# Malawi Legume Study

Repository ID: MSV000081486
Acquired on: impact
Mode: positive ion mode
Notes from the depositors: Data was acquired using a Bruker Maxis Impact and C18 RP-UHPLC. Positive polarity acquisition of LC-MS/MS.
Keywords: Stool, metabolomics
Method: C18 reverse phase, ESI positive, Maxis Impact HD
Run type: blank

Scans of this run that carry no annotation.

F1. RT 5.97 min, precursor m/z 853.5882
116.9181	20
184.0739	113
195.0961	31
204.0842	30
212.0828	27
238.9832	24
244.2294	20
271.1576	26
352.8794	40
433.8204	30
444.2402	33
465.2494	22
471.0296	24
481.0110	30
590.9075	31
600.9641	25
603.5164	25
608.3608	25
611.2435	21
655.0712	21
685.6432	22
707.4172	22
729.1315	27
743.0374	21
772.1118	36
815.1483	24
846.5213	22
853.5858	999

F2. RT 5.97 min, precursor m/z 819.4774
184.0515	62
184.0746	319
185.0763	105
245.1396	49
270.1796	59
321.1402	118
330.2866	62
364.8278	51
379.1364	123
396.6970	54
421.2344	999
422.2339	180
423.2444	90
424.7305	77
486.7211	59
617.9614	72
623.0498	51
651.0384	51
676.2729	85
690.5597	51
696.3687	54
742.3203	77
759.2275	51
774.0129	82
788.8712	95
805.0455	59
815.6986	105
816.7345	74

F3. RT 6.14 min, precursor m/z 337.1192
116.0020	535
193.0856	767
211.1069	500
217.0038	428
243.0048	482
275.1951	446
283.0279	286
314.0746	428
315.0159	357
316.1220	321
327.0335	357
331.2182	999
332.9706	303
335.1812	303
335.2293	464

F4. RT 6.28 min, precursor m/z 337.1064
143.0349	29
155.0112	35
210.8524	22
234.0583	27
273.1382	17
293.9746	25
294.0221	24
308.9994	20
311.8988	23
331.2132	50
332.2189	33
335.1367	26
335.1787	19
335.2114	25
337.1051	999

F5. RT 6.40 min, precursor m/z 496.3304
104.1077	73
117.0872	53
153.1303	66
158.0094	56
203.0391	53
213.1241	61
223.1233	63
225.0002	63
233.0214	61
235.1658	61
244.1634	76
265.9129	71
306.9554	83
311.1658	63
322.3413	73
340.9249	66
361.0214	53
390.7019	63
428.8704	58
432.1710	58
467.9285	66
470.8124	63
493.2695	58
493.3002	56
493.3399	68
493.7947	53
494.3585	109
496.3325	999

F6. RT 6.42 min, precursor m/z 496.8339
83.0845	126
106.0518	155
176.9348	138
178.9371	121
245.1102	126
257.9708	98
269.9289	189
275.9691	184
288.8511	115
313.2796	247
334.8452	138
339.2224	132
371.2242	189
388.2548	92
395.0101	92
417.0818	121
419.4278	166
431.2080	126
435.0486	161
441.2251	103
442.2289	98
458.9697	126
465.2909	121
485.0285	109
494.3538	126
496.8391	999

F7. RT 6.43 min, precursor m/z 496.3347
78.9262	106
81.0072	122
133.0870	93
166.0577	69
173.0191	103
185.0720	96
210.9888	76
238.9942	76
259.0934	79
280.9409	103
283.7820	116
313.2774	228
318.0381	99
322.2133	76
322.3504	165
343.2320	99
353.3064	116
354.3192	106
357.0587	83
404.0065	109
433.0544	83
441.0094	86
455.0133	83
476.0331	83
493.3152	149
493.8279	202
494.3645	165
496.3323	999

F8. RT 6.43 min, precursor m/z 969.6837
118.9153	694
140.0717	500
168.0425	916
337.0207	500
347.9879	832
367.2613	527
426.4875	638
543.9597	583
570.8309	472
603.1836	555
655.8104	638
677.2041	860
686.9655	527
696.9785	610
765.0209	472
802.9852	472
816.9878	527
832.7505	555
833.2279	916
841.9182	666
842.1193	583
854.8905	500
876.9813	694
890.5955	722
891.9121	583
928.8517	444
965.7567	999
966.9538	610

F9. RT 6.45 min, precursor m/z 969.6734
89.0566	66
119.0849	60
134.0694	73
140.0677	106
147.0720	79
184.0739	69
293.9232	76
328.8799	73
365.1833	79
379.8702	66
530.8710	79
540.4785	66
576.7866	76
671.2441	76
692.7213	79
756.5855	63
757.0254	73
764.8876	63
767.8184	103
795.0574	69
806.9884	66
867.5326	66
874.7578	69
875.2494	69
894.5800	86
894.7104	63
949.1459	109
969.6672	999

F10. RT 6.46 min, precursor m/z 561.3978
117.9931	63
151.0026	78
158.9994	85
176.9510	78
181.1620	69
198.9693	72
226.9472	57
241.0082	69
264.2672	57
292.1322	63
311.9363	51
337.8140	63
359.0393	54
389.1787	57
398.8817	66
402.9072	54
428.0703	118
442.7383	103
481.0978	75
493.3440	78
495.2313	60
517.7384	66
541.1842	48
541.2457	57
559.2182	48
559.4534	133
561.3953	999

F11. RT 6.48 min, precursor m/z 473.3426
117.0917	70
143.0174	77
166.0000	74
180.9607	60
221.1372	60
222.9711	64
228.9013	87
242.8331	74
303.1845	74
339.1673	60
364.2573	57
389.1476	80
397.1925	87
399.8113	94
403.1757	64
432.8455	54
455.3176	90
470.4513	131
471.2971	90
473.3456	999

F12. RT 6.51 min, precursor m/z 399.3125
81.0750	108
115.9657	108
116.9729	74
118.0891	67
121.0294	67
163.1478	95
191.1007	61
199.0714	138
226.0500	61
241.9482	95
287.1302	57
319.1911	78
321.0279	105
326.0372	54
328.8097	95
338.8742	67
355.2162	54
357.2029	61
357.9193	64
359.2648	78
378.9944	57
381.3382	98
397.1890	64
399.3107	999

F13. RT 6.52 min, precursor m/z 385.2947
99.9855	40
135.0058	55
167.0221	48
182.9713	55
195.1054	59
197.1505	40
206.9312	44
210.0892	42
215.1831	48
226.9598	75
232.0560	51
252.1747	51
260.9743	57
262.9873	40
324.3206	55
326.0626	51
330.3387	77
348.1235	42
356.8943	77
360.2585	35
383.1741	42
383.2416	51
385.2955	999

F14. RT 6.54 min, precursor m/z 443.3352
118.9117	52
133.9664	68
169.0204	60
208.0617	63
209.1137	52
283.1639	60
288.8915	60
296.9121	79
307.1601	47
312.0076	52
337.0061	49
337.2095	57
338.9529	66
344.8276	57
376.9662	55
399.9647	55
403.7816	52
411.4570	79
421.1095	104
422.1112	57
427.3433	47
443.3340	999

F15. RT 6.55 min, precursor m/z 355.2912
101.0698	754
103.0739	491
133.9704	403
141.0890	298
147.0835	491
148.0852	438
170.0178	315
173.0623	543
185.0411	298
220.8840	368
243.1642	421
264.9560	684
267.0751	649
287.1376	351
288.0238	351
295.0448	473
313.2954	543
331.3094	999
332.3080	666
349.2589	421

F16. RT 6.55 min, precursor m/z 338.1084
83.0238	389
128.0446	221
154.0819	177
173.0557	248
176.9376	248
192.8389	212
217.1067	327
221.0802	230
258.9261	150
278.1363	186
308.8988	150
321.2048	195
338.1045	999

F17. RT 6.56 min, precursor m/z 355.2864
113.0761	556
125.0300	329
131.0849	602
141.1276	352
157.1006	227
163.1099	363
186.8931	318
195.0163	238
209.0477	363
216.1571	250
261.0111	227
269.2266	238
271.8621	227
273.0977	318
281.0218	306
293.2654	238
307.2498	216
311.3192	341
313.3036	397
318.9976	216
319.0805	238
326.9130	250
331.3119	999
332.0040	261
332.3101	602
339.3467	273
340.7650	284
353.1552	363

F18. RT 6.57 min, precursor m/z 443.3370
140.0601	48
194.9292	60
200.9509	38
230.9008	50
239.0003	43
254.9089	38
354.8606	55
362.9661	69
364.0120	65
365.7258	55
366.4431	57
384.8300	38
387.1358	48
435.1387	53
441.3127	48
443.3388	999

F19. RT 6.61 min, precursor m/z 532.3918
164.9255	96
173.0227	196
186.9257	106
189.0487	202
195.0065	133
212.9128	106
216.1322	133
254.9895	175
264.0371	101
269.0373	112
323.0423	112
326.8771	101
339.3039	106
371.1967	101
409.3287	112
447.2195	175
461.9843	133
473.2767	138
486.3238	112
488.8000	101
490.1360	101
491.1284	106
491.2689	127
494.9593	133
495.3232	127
512.8299	133
529.0311	106
532.3884	999

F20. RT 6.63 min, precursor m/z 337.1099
152.9571	35
201.0260	40
208.2458	58
245.1936	35
246.8794	61
252.9214	39
268.9712	47
274.9142	35
275.2028	29
301.8516	35
311.1863	42
316.0131	42
323.2221	37
330.2138	31
335.1748	26
337.1049	999

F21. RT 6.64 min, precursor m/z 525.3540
81.0296	133
88.0382	100
101.0734	85
106.0476	88
117.0895	136
155.0090	147
161.0239	77
175.1259	88
184.0716	118
260.0602	74
296.3030	71
308.3018	100
320.8724	74
324.0092	68
337.1030	71
339.2896	150
341.3032	613
342.3064	94
354.2913	127
368.0722	74
421.2691	183
438.0067	88
457.9639	85
499.9890	85
510.4053	82
522.6061	85
523.3397	71
525.3544	999

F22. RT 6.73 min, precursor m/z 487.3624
83.0790	28
85.1001	29
137.0591	28
156.9803	35
173.0265	26
179.1849	48
286.8652	23
308.9955	29
317.8409	28
328.9123	26
366.7580	35
370.2424	32
370.8253	35
375.8279	23
379.9988	43
397.1653	25
399.9857	23
407.7635	45
419.1499	32
435.8495	28
485.2377	30
485.3542	32
487.3599	999

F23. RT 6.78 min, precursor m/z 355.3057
79.0005	353
79.0197	749
113.0790	265
145.0682	294
159.1262	323
168.0406	353
179.1471	367
184.0766	470
195.2212	485
282.9828	294
288.9251	382
295.1863	353
299.0851	470
303.0544	500
332.3023	999
335.1634	235
353.3001	500

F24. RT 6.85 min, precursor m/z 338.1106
83.0817	191
163.1538	291
186.8228	182
211.1524	218
232.7485	254
277.2802	173
315.0948	182
334.3612	145
336.2223	200
338.1070	999

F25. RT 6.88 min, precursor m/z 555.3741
99.9881	78
213.0004	83
215.1449	138
221.1523	119
264.9369	92
282.2818	105
285.2981	138
292.2690	133
331.0749	92
343.0121	160
355.0153	119
362.9281	96
369.3382	151
401.2422	115
403.2011	101
406.7536	92
421.1215	101
464.2658	92
472.8606	78
505.3108	78
511.9828	83
536.3489	110
550.4572	83
551.8670	105
552.9550	128
553.1320	105
553.5259	183
555.3759	999

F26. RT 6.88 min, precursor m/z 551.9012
82.9432	420
106.0102	479
117.0887	999
120.0816	420
136.9249	459
175.1344	379
210.9770	379
216.9953	360
233.1721	420
289.7493	360
299.3574	320
331.1762	420
356.8916	459
358.0713	400
367.3163	360
376.9939	440
389.2523	400
411.2506	519
445.2704	440
449.3158	839
487.0213	400
493.2169	400
495.9373	440
540.8931	479
549.4196	679

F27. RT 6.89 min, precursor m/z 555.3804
131.1163	255
179.0173	204
198.9802	224
233.1419	214
260.0785	224
310.8040	224
356.8585	306
383.3362	285
384.2812	214
418.8917	245
430.0415	234
460.4189	234
464.2437	234
465.3357	316
474.3571	255
481.8297	357
492.9528	255
493.1967	326
495.2514	204
498.9706	275
510.1921	245
516.0248	296
522.9103	245
538.6741	224
538.7775	224
551.6437	255
552.9073	214
555.3850	999

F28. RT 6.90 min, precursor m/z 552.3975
101.0941	209
117.0930	307
135.1004	252
141.0984	307
154.8857	362
168.0112	263
175.1280	307
186.1015	318
196.2103	274
197.0279	220
209.0696	187
227.9969	209
244.1702	263
245.0167	307
285.0615	187
309.0251	263
323.1225	307
333.9042	187
374.8225	230
383.8370	198
393.1785	209
434.9863	263
440.9898	187
471.3665	209
509.2149	230
543.8228	252
550.4344	220
550.6286	999

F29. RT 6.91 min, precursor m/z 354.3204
79.0146	370
80.9504	280
114.0790	260
135.1171	190
140.9628	320
179.1802	240
245.0046	290
275.9116	200
278.2160	190
295.1144	170
313.2912	769
314.1225	160
330.8673	250
331.3027	999
332.2777	210
332.3142	170
335.2979	200
347.7857	170
352.2534	270

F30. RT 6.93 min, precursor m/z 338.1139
111.1146	931
198.9435	896
219.0525	758
279.1953	931
288.9301	793
306.0352	999
313.1306	724
320.8956	655

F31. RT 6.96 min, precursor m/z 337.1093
82.9437	825
83.0860	999
120.9837	500
185.0623	608
195.0394	694
232.9644	434
261.0590	456
266.9478	543
287.9530	391
320.3300	586
327.0919	738
335.1847	434

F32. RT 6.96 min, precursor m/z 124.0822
84.0626	485
84.9611	999

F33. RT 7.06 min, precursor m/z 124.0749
107.0554	999
121.0071	954

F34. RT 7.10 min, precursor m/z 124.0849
83.0607	32
96.0862	25
97.0267	28
124.0868	999

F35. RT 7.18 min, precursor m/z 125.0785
84.9559	999

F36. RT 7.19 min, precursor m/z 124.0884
83.0588	96
84.0229	102
115.9620	50
116.9720	53
124.0857	999

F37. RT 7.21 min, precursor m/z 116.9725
74.9379	312
92.9478	578
92.9978	531
116.9701	999

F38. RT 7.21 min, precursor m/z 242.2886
86.9891	113
98.0738	100
114.9836	93
242.2873	999

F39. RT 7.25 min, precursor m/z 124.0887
83.0598	49
84.9596	64
124.0869	999

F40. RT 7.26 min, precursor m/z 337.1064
80.9452	33
90.9762	56
107.9669	41
182.0843	42
234.1964	26
268.1523	36
276.8791	32
306.0419	35
333.1852	41
335.1733	27
335.2112	36
335.2995	53
337.1067	999

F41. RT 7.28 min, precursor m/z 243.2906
85.1002	852
113.0640	911
115.9641	646
153.0658	999
198.9616	793
221.1544	999
243.2899	793

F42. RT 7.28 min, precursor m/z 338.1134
82.9405	165
140.0647	204
202.8724	127
242.0552	210
248.2326	127
296.1432	153
321.3186	165
338.1101	999

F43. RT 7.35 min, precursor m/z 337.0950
85.1009	945
168.8695	459
192.9608	756
217.0521	540
220.9711	486
293.1695	594
298.3106	513
311.8806	621
320.0988	999
335.2184	702

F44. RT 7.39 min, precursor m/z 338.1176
152.9750	743
179.0137	488
202.9690	441
257.0489	464
292.3208	999
296.1498	418
309.9080	627
335.0251	488

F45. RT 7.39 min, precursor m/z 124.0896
108.0406	36
113.9630	29
124.0869	999

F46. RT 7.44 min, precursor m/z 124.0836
84.9620	29
124.0862	999

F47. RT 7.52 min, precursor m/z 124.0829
107.0601	999
116.9719	679

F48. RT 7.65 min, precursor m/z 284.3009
93.0700	783
102.0924	594
125.0915	432
139.0828	972
149.1048	972
184.8792	540
239.8754	540
247.2572	945
251.9133	999
266.2691	756
280.9127	729

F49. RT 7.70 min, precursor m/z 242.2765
80.9449	418
85.0288	491
85.1021	999
90.9714	527
184.8790	599
201.1391	491

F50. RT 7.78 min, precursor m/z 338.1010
223.2063	204
236.1451	193
270.9526	295
308.9035	295
338.1060	999

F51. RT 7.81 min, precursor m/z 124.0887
115.9657	15
124.0860	999
